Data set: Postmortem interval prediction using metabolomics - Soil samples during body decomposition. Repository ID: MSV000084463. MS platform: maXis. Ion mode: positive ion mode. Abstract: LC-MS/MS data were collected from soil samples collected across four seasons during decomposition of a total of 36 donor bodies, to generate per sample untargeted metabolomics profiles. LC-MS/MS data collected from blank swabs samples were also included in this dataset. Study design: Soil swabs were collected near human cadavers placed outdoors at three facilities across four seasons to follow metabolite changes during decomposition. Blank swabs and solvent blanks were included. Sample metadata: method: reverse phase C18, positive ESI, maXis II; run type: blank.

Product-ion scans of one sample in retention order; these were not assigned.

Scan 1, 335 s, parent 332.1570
strong (>30%): 149.0624
medium (5-30%): 150.0670 315.1089

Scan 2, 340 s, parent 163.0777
strong (>30%): 163.0785 105.0365

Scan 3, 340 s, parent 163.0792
strong (>30%): 163.0784
medium (5-30%): 105.0244 123.0483

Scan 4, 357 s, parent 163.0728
strong (>30%): 105.0358 106.0324 104.9793

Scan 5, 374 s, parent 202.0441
strong (>30%): 84.9587
medium (5-30%): 133.9643

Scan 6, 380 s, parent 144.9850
strong (>30%): 144.9842 121.9687
medium (5-30%): 103.9581
weak (<5%): 131.9582 121.9381 122.9777

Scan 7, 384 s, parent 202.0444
strong (>30%): 202.0444
medium (5-30%): 201.1850

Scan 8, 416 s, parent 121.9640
strong (>30%): 121.9632
medium (5-30%): 113.9632

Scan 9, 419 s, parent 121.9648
strong (>30%): 121.9667

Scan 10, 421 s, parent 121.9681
strong (>30%): 121.9696
medium (5-30%): 113.9735

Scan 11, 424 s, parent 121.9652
strong (>30%): 121.9653
medium (5-30%): 89.9362 113.9596

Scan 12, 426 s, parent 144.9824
strong (>30%): 144.9805 121.9651
medium (5-30%): 131.9629 103.9215
weak (<5%): 103.9578 103.9406
